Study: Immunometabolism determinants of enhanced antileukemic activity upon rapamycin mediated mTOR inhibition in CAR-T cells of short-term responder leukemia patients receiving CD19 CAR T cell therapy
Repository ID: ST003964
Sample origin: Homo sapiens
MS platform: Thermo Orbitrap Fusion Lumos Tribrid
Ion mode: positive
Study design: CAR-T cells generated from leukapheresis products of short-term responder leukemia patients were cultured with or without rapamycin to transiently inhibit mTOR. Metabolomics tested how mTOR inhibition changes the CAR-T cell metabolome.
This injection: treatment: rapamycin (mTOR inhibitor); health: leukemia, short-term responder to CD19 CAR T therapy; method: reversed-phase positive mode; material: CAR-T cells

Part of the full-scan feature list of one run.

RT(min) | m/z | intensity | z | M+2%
15.53 | 437.256 | 5.9e5 | - | -
15.53 | 428.337 | 5.7e5 | - | -
15.53 | 586.468 | 5.7e5 | - | -
15.56 | 316.176 | 1.0e6 | - | -
15.56 | 258.170 | 8.7e5 | - | -
15.56 | 209.154 | 7.3e5 | - | -
15.56 | 816.215 | 6.4e5 | - | -
15.56 | 542.441 | 5.1e5 | - | -
15.56 | 100.014 | 4.7e5 | - | -
15.56 | 393.266 | 4.3e5 | - | -
15.57 | 879.283 | 1.1e6 | 1 | -
15.57 | 1075.304 | 1.0e6 | - | -
15.57 | 518.332 | 7.0e5 | - | -
15.57 | 512.306 | 7.0e5 | - | -
15.57 | 783.572 | 6.7e5 | - | -
15.57 | 279.196 | 5.9e5 | - | -
15.57 | 804.605 | 5.7e5 | - | -
15.57 | 476.322 | 4.7e5 | - | -
15.58 | 149.620 | 1.3e6 | - | -
15.58 | 878.282 | 1.2e6 | - | -
15.58 | 346.186 | 1.0e6 | - | -
15.58 | 398.239 | 9.9e5 | - | -
15.58 | 215.128 | 8.8e5 | - | -
15.58 | 315.180 | 7.7e5 | - | -
15.58 | 223.169 | 7.4e5 | - | -
15.58 | 815.215 | 7.3e5 | - | -
15.58 | 540.499 | 7.1e5 | - | -
15.58 | 200.237 | 6.0e5 | - | -
15.58 | 809.588 | 5.3e5 | - | -
15.59 | 377.229 | 2.1e6 | - | -
15.59 | 171.102 | 9.8e5 | - | -
15.59 | 855.246 | 9.1e5 | - | -
15.59 | 512.432 | 8.8e5 | - | -
15.59 | 109.065 | 7.3e5 | - | -
15.59 | 194.154 | 7.3e5 | - | -
15.59 | 250.144 | 5.8e5 | - | -
15.59 | 374.290 | 5.1e5 | - | -
15.59 | 123.093 | 5.0e5 | - | -
15.59 | 379.173 | 4.5e5 | - | -
15.60 | 136.112 | 1.9e6 | - | -
15.60 | 409.201 | 1.7e6 | - | -
15.60 | 530.442 | 7.6e5 | - | -
15.60 | 263.164 | 4.5e5 | - | -
15.61 | 153.091 | 1.9e6 | - | -
15.61 | 195.102 | 1.0e6 | - | -
15.61 | 423.237 | 7.1e5 | - | -
15.61 | 165.113 | 7.0e5 | - | -
15.61 | 478.265 | 5.8e5 | - | -
15.61 | 311.222 | 5.8e5 | - | -
15.61 | 411.238 | 5.2e5 | - | -
15.62 | 672.526 | 1.8e6 | 1 | -
15.62 | 149.608 | 1.7e6 | - | -
15.62 | 149.612 | 1.3e6 | - | -
15.62 | 151.112 | 1.2e6 | - | -
15.62 | 178.288 | 1.1e6 | - | -
15.62 | 716.552 | 1.1e6 | - | -
15.62 | 484.436 | 8.7e5 | - | -
15.62 | 407.352 | 6.4e5 | - | -
15.62 | 785.590 | 6.2e5 | - | -
15.62 | 420.223 | 6.0e5 | - | -
15.62 | 111.044 | 5.8e5 | - | -
15.62 | 456.281 | 4.7e5 | - | -
15.62 | 404.228 | 1.2e6 | - | -
15.62 | 223.133 | 1.2e6 | - | -
15.62 | 235.169 | 8.2e5 | - | -
15.63 | 149.616 | 1.3e6 | - | -
15.63 | 241.144 | 1.3e6 | - | -
15.63 | 109.101 | 9.1e5 | - | -
15.63 | 207.138 | 8.2e5 | - | -
15.63 | 337.203 | 6.8e5 | - | -
15.63 | 429.210 | 6.8e5 | - | -
15.63 | 439.271 | 6.6e5 | - | -
15.63 | 684.203 | 6.4e5 | - | -
15.63 | 347.225 | 5.9e5 | - | -
15.63 | 233.154 | 5.9e5 | - | -
15.63 | 514.410 | 5.6e5 | - | -
15.63 | 495.405 | 5.2e5 | - | -
15.63 | 342.227 | 4.4e5 | - | -
15.64 | 366.212 | 8.2e5 | - | -
15.64 | 301.165 | 7.8e5 | - | -
15.64 | 330.161 | 6.3e5 | - | -
15.64 | 413.179 | 6.1e5 | - | -
15.64 | 548.307 | 4.5e5 | - | -
15.65 | 181.122 | 1.4e6 | - | -
15.65 | 239.128 | 1.3e6 | - | -
15.65 | 460.291 | 1.2e6 | - | -
15.65 | 629.504 | 9.0e5 | - | -
15.65 | 409.260 | 8.3e5 | - | -
15.65 | 225.149 | 6.7e5 | - | -
15.65 | 481.241 | 6.6e5 | - | -
15.65 | 529.262 | 6.5e5 | - | -
15.65 | 524.306 | 6.2e5 | - | -
15.65 | 481.279 | 6.2e5 | - | -
15.65 | 427.194 | 6.0e5 | - | -
15.65 | 485.273 | 5.8e5 | - | -
15.66 | 438.270 | 1.9e6 | - | -
15.66 | 235.133 | 1.4e6 | - | -
15.66 | 422.275 | 1.3e6 | - | -
15.66 | 265.143 | 9.8e5 | - | -
15.66 | 292.176 | 9.4e5 | - | -
15.66 | 482.296 | 9.4e5 | - | -
15.66 | 339.142 | 9.3e5 | - | -
15.66 | 131.070 | 8.7e5 | - | -
15.66 | 307.153 | 8.4e5 | - | -
15.66 | 185.117 | 7.5e5 | - | -
15.66 | 309.131 | 7.4e5 | - | -
15.66 | 371.168 | 7.1e5 | - | -
15.66 | 308.207 | 6.6e5 | - | -
15.66 | 557.293 | 6.2e5 | - | -
15.66 | 485.236 | 6.1e5 | - | -
15.66 | 342.300 | 5.6e5 | - | -
15.66 | 535.398 | 5.0e5 | - | -
15.66 | 271.190 | 4.9e5 | - | -
15.67 | 141.091 | 1.7e6 | - | -
15.67 | 113.060 | 1.4e6 | - | -
15.67 | 410.275 | 1.3e6 | - | -
15.67 | 418.280 | 1.2e6 | - | -
15.67 | 364.197 | 8.9e5 | - | -
15.67 | 453.210 | 7.9e5 | - | -
15.67 | 181.086 | 6.6e5 | - | -
15.67 | 1076.302 | 6.5e5 | - | -
15.67 | 295.116 | 6.5e5 | - | -
15.67 | 511.251 | 6.2e5 | - | -
15.67 | 531.278 | 6.2e5 | - | -
15.67 | 538.323 | 5.7e5 | - | -
15.67 | 480.317 | 5.5e5 | - | -
15.67 | 340.196 | 5.0e5 | - | -
15.67 | 143.959 | 4.8e5 | - | -
15.67 | 455.266 | 4.6e5 | - | -
15.68 | 388.269 | 1.5e6 | - | -
15.68 | 105.954 | 1.0e6 | - | -
15.68 | 314.196 | 1.0e6 | - | -
15.68 | 450.306 | 9.8e5 | - | -
15.68 | 315.180 | 7.7e5 | - | -
15.68 | 363.220 | 7.1e5 | - | -
15.68 | 477.230 | 7.0e5 | - | -
15.68 | 372.274 | 6.7e5 | - | -
15.68 | 166.086 | 6.4e5 | - | -
15.68 | 267.121 | 6.3e5 | - | -
15.68 | 124.103 | 6.2e5 | - | -
15.68 | 423.199 | 6.0e5 | - | -
15.68 | 374.290 | 5.7e5 | - | -
15.68 | 379.212 | 5.7e5 | - | -
15.68 | 515.246 | 5.3e5 | - | -
15.68 | 248.170 | 5.3e5 | - | -
15.69 | 391.342 | 1.2e6 | - | -
15.69 | 457.350 | 1.1e6 | - | -
15.69 | 480.426 | 8.1e5 | - | -
15.69 | 520.312 | 7.9e5 | - | -
15.69 | 191.107 | 6.5e5 | - | -
15.69 | 465.287 | 6.1e5 | - | -
15.69 | 393.267 | 5.2e5 | - | -
15.69 | 470.384 | 5.2e5 | - | -
15.69 | 272.186 | 5.1e5 | - | -
15.70 | 456.405 | 1.2e6 | - | -
15.70 | 436.400 | 9.6e5 | - | -
15.70 | 461.361 | 8.8e5 | - | -
15.70 | 451.378 | 8.8e5 | - | -
15.70 | 319.195 | 7.4e5 | - | -
15.70 | 630.191 | 7.3e5 | - | -
15.70 | 302.160 | 7.0e5 | - | -
15.70 | 369.298 | 6.4e5 | - | -
15.70 | 250.144 | 4.9e5 | - | -
15.71 | 195.123 | 2.1e6 | - | -
15.71 | 123.964 | 1.5e6 | - | -
15.72 | 364.342 | 1.7e6 | - | -
15.72 | 446.275 | 1.3e6 | - | -
15.72 | 413.324 | 1.0e6 | - | -
15.72 | 154.086 | 5.2e5 | - | -
15.73 | 150.091 | 1.9e6 | - | -
15.73 | 177.127 | 1.4e6 | - | -
15.73 | 465.394 | 7.9e5 | - | -
15.73 | 203.220 | 6.3e5 | - | -
15.74 | 559.131 | 2.1e6 | 1 | 46
15.74 | 122.101 | 1.4e6 | - | -
15.74 | 506.296 | 8.0e5 | - | -
15.74 | 343.211 | 7.0e5 | - | -
15.74 | 482.421 | 6.7e5 | - | -
15.74 | 347.225 | 4.9e5 | - | -
15.74 | 528.426 | 4.7e5 | - | -
15.74 | 153.055 | 4.6e5 | - | -
15.75 | 1001.287 | 1.8e6 | 1 | -
15.75 | 308.026 | 1.4e6 | - | -
15.75 | 358.222 | 1.4e6 | - | -
15.75 | 224.063 | 1.3e6 | - | -
15.75 | 429.089 | 1.3e6 | - | -
15.75 | 503.107 | 1.3e6 | - | -
15.75 | 281.051 | 1.3e6 | - | -
15.75 | 322.078 | 1.2e6 | - | -
15.75 | 373.080 | 1.1e6 | - | -
15.75 | 225.061 | 1.0e6 | - | -
15.75 | 515.283 | 7.2e5 | - | -
15.75 | 235.169 | 6.6e5 | - | -
15.75 | 358.259 | 6.1e5 | - | -
15.75 | 468.280 | 6.0e5 | - | -
15.75 | 504.281 | 5.4e5 | - | -
15.76 | 823.566 | 6.5e5 | - | -
15.76 | 483.296 | 6.4e5 | - | -
15.77 | 123.093 | 5.2e5 | - | -
15.77 | 284.186 | 4.7e5 | - | -
15.78 | 852.235 | 1.0e6 | 1 | -
15.79 | 102.128 | 1.4e6 | - | -
15.79 | 393.266 | 7.5e5 | - | -
15.79 | 437.255 | 5.6e5 | - | -
15.79 | 158.154 | 5.5e5 | - | -
15.79 | 446.239 | 5.1e5 | - | -
15.80 | 432.296 | 1.1e6 | - | -
15.80 | 442.389 | 5.6e5 | - | -
15.81 | 175.112 | 9.0e5 | - | -
15.81 | 421.262 | 8.2e5 | - | -
15.81 | 460.254 | 6.0e5 | - | -
15.81 | 629.195 | 5.5e5 | - | -
15.81 | 171.149 | 5.4e5 | - | -
15.82 | 267.159 | 1.9e6 | - | -
15.82 | 344.207 | 1.2e6 | - | -
15.82 | 161.132 | 6.6e5 | - | -
15.83 | 418.244 | 1.7e6 | - | -
15.83 | 388.233 | 1.5e6 | - | -
15.83 | 338.218 | 9.3e5 | - | -
15.83 | 520.312 | 9.1e5 | - | -
15.83 | 474.270 | 8.3e5 | - | -
15.83 | 455.265 | 7.7e5 | - | -
15.83 | 430.244 | 7.6e5 | - | -
15.83 | 528.462 | 7.0e5 | - | -
15.83 | 283.190 | 6.7e5 | - | -
15.83 | 512.307 | 5.9e5 | - | -
15.83 | 428.337 | 5.5e5 | - | -
15.83 | 429.210 | 5.3e5 | - | -
15.83 | 533.256 | 5.3e5 | - | -
15.83 | 516.317 | 5.1e5 | - | -
15.83 | 522.291 | 4.9e5 | - | -
15.84 | 378.249 | 1.4e6 | - | -
15.84 | 382.244 | 1.3e6 | - | -
15.84 | 281.175 | 1.1e6 | - | -
15.84 | 244.154 | 9.0e5 | - | -
15.84 | 375.362 | 6.4e5 | - | -
15.84 | 271.191 | 6.2e5 | - | -
15.84 | 400.270 | 5.9e5 | - | -
15.84 | 230.140 | 4.9e5 | - | -
15.84 | 288.217 | 4.6e5 | - | -
15.85 | 374.254 | 1.6e6 | - | -
15.85 | 393.373 | 1.3e6 | - | -
15.85 | 462.306 | 1.2e6 | - | -
15.85 | 222.149 | 1.2e6 | - | -
15.85 | 122.104 | 1.1e6 | - | -
15.85 | 290.197 | 1.0e6 | - | -
15.85 | 426.270 | 1.0e6 | - | -
15.85 | 464.249 | 6.9e5 | - | -
15.85 | 492.317 | 6.8e5 | - | -
15.85 | 1222.341 | 6.7e5 | - | -
15.85 | 726.486 | 6.6e5 | - | -
15.85 | 243.123 | 6.3e5 | - | -
15.85 | 265.216 | 5.8e5 | - | -
15.85 | 417.210 | 5.1e5 | - | -
15.86 | 125.060 | 1.4e6 | - | -
15.86 | 406.280 | 9.8e5 | - | -
15.86 | 402.285 | 7.1e5 | - | -
15.86 | 433.366 | 7.0e5 | - | -
15.86 | 179.143 | 5.5e5 | - | -
15.86 | 456.281 | 5.1e5 | - | -
15.86 | 185.117 | 4.9e5 | - | -
15.86 | 414.249 | 4.3e5 | - | -
15.86 | 122.101 | 1.2e6 | - | -
15.86 | 289.165 | 8.1e5 | - | -
15.86 | 465.287 | 6.8e5 | - | -
15.86 | 339.217 | 6.6e5 | - | -
15.86 | 363.220 | 5.2e5 | - | -
15.87 | 139.112 | 1.6e6 | - | -
15.87 | 165.113 | 1.4e6 | - | -
15.87 | 332.170 | 1.0e6 | - | -
15.87 | 138.100 | 8.7e5 | - | -
15.87 | 332.243 | 8.5e5 | - | -
15.87 | 362.254 | 7.8e5 | - | -
15.87 | 191.107 | 6.6e5 | - | -
15.87 | 508.312 | 6.2e5 | - | -
15.87 | 315.180 | 5.9e5 | - | -
15.87 | 446.239 | 5.8e5 | - | -
15.87 | 467.303 | 4.8e5 | - | -
15.88 | 510.291 | 7.7e5 | - | -
15.88 | 420.223 | 6.1e5 | - | -
15.88 | 151.148 | 5.6e5 | - | -
15.88 | 407.352 | 5.0e5 | - | -
15.89 | 167.107 | 1.7e6 | - | -
15.89 | 288.181 | 1.5e6 | - | -
15.89 | 304.212 | 1.2e6 | - | -
15.89 | 272.186 | 6.7e5 | - | -
15.89 | 515.283 | 5.6e5 | - | -
15.89 | 244.191 | 4.5e5 | - | -
15.90 | 316.212 | 1.4e6 | - | -
15.90 | 777.233 | 8.4e5 | - | -
15.90 | 427.398 | 7.6e5 | - | -
15.90 | 235.169 | 6.5e5 | - | -
15.90 | 480.317 | 6.1e5 | - | -
15.90 | 497.236 | 5.5e5 | - | -
15.90 | 279.195 | 5.4e5 | - | -
15.90 | 449.361 | 4.4e5 | - | -
15.91 | 683.348 | 1.8e6 | 1 | -
15.91 | 318.228 | 1.1e6 | - | -
15.91 | 444.405 | 1.0e6 | - | -
15.91 | 391.357 | 9.5e5 | - | -
15.91 | 700.572 | 8.3e5 | - | -
15.91 | 443.263 | 8.2e5 | - | -
15.91 | 784.586 | 7.2e5 | - | -
15.91 | 311.222 | 7.0e5 | - | -
15.91 | 342.227 | 6.6e5 | - | -
15.91 | 416.228 | 6.2e5 | - | -
15.91 | 812.617 | 6.1e5 | - | -
15.91 | 518.332 | 5.9e5 | - | -
15.91 | 472.436 | 5.4e5 | - | -
15.91 | 472.363 | 5.4e5 | - | -
15.91 | 137.132 | 5.3e5 | - | -
15.91 | 488.286 | 5.2e5 | - | -
15.91 | 554.478 | 5.1e5 | - | -
15.92 | 452.249 | 9.2e5 | - | -
15.92 | 209.154 | 7.6e5 | - | -
15.92 | 1220.345 | 5.6e5 | - | -
15.92 | 532.312 | 5.1e5 | - | -
15.93 | 682.562 | 6.6e5 | - | -
15.93 | 437.254 | 6.1e5 | - | -
15.94 | 149.609 | 1.4e6 | - | -
15.94 | 466.265 | 1.2e6 | - | -
15.94 | 504.319 | 1.0e6 | - | -
15.94 | 454.426 | 8.3e5 | - | -
15.94 | 506.332 | 8.0e5 | - | -
15.94 | 732.224 | 7.1e5 | - | -
15.94 | 557.294 | 6.1e5 | - | -
15.94 | 518.296 | 5.7e5 | - | -
15.94 | 313.201 | 5.6e5 | - | -
15.95 | 478.301 | 1.5e6 | - | -
15.95 | 424.254 | 1.1e6 | - | -
15.95 | 498.452 | 1.1e6 | - | -
15.95 | 952.301 | 9.8e5 | - | -
15.95 | 953.301 | 9.7e5 | 1 | -
15.95 | 475.376 | 8.7e5 | - | -
15.95 | 286.201 | 7.2e5 | - | -
15.95 | 474.306 | 7.1e5 | - | -
15.95 | 852.245 | 6.7e5 | - | -
15.95 | 203.220 | 6.5e5 | - | -
15.95 | 522.291 | 5.9e5 | - | -
15.95 | 123.093 | 5.4e5 | - | -
15.97 | 406.244 | 1.9e6 | - | -
15.97 | 402.249 | 1.6e6 | - | -
15.97 | 434.275 | 1.6e6 | - | -
15.97 | 466.301 | 1.5e6 | 1 | -
15.97 | 410.239 | 1.5e6 | - | -
15.97 | 330.228 | 1.3e6 | - | -
15.97 | 271.154 | 1.3e6 | - | -
15.97 | 178.288 | 1.2e6 | - | -
15.97 | 149.621 | 9.4e5 | - | -
15.97 | 149.601 | 8.3e5 | - | -
15.97 | 449.399 | 6.7e5 | - | -
15.97 | 405.267 | 6.4e5 | - | -
15.97 | 504.281 | 6.3e5 | - | -
15.97 | 299.062 | 5.5e5 | - | -
15.98 | 378.212 | 1.9e6 | - | -
15.98 | 165.091 | 1.7e6 | - | -
15.98 | 193.122 | 1.6e6 | - | -
15.98 | 464.285 | 1.5e6 | - | -
15.98 | 149.613 | 1.5e6 | - | -
15.98 | 448.254 | 1.3e6 | - | -
15.98 | 360.202 | 1.3e6 | - | -
15.98 | 390.212 | 1.2e6 | - | -
15.98 | 151.087 | 1.2e6 | - | -
15.98 | 366.249 | 1.0e6 | - | -
15.98 | 376.197 | 1.0e6 | - | -
15.98 | 929.266 | 1.0e6 | - | -
15.98 | 320.171 | 9.1e5 | - | -
15.98 | 372.238 | 8.4e5 | - | -
15.98 | 480.281 | 8.2e5 | - | -
15.98 | 355.211 | 8.2e5 | - | -
15.98 | 181.086 | 8.1e5 | - | -
15.98 | 444.296 | 7.6e5 | - | -
15.98 | 147.117 | 7.2e5 | - | -
15.98 | 393.266 | 6.9e5 | - | -
15.98 | 374.290 | 6.8e5 | - | -
15.98 | 365.157 | 6.6e5 | - | -
15.98 | 124.103 | 6.3e5 | - | -
15.98 | 158.154 | 6.2e5 | - | -
15.98 | 536.343 | 6.1e5 | - | -
15.98 | 512.432 | 5.7e5 | - | -
15.98 | 824.580 | 5.7e5 | - | -
15.98 | 284.186 | 5.6e5 | - | -
15.98 | 484.312 | 5.4e5 | - | -
15.99 | 304.176 | 1.8e6 | - | -
15.99 | 476.286 | 1.4e6 | - | -
15.99 | 408.223 | 1.2e6 | - | -
15.99 | 365.235 | 1.2e6 | - | -
15.99 | 352.197 | 1.1e6 | - | -
15.99 | 386.254 | 8.2e5 | - | -
15.99 | 328.212 | 8.0e5 | - | -
15.99 | 534.328 | 7.1e5 | - | -
15.99 | 379.173 | 7.1e5 | - | -
15.99 | 327.217 | 7.0e5 | - | -
15.99 | 437.215 | 6.9e5 | - | -
15.99 | 598.504 | 6.8e5 | - | -
15.99 | 435.383 | 6.6e5 | - | -
15.99 | 439.271 | 6.1e5 | - | -
15.99 | 477.467 | 5.8e5 | - | -
15.99 | 471.258 | 4.3e5 | - | -
16.00 | 436.254 | 2.0e6 | - | -
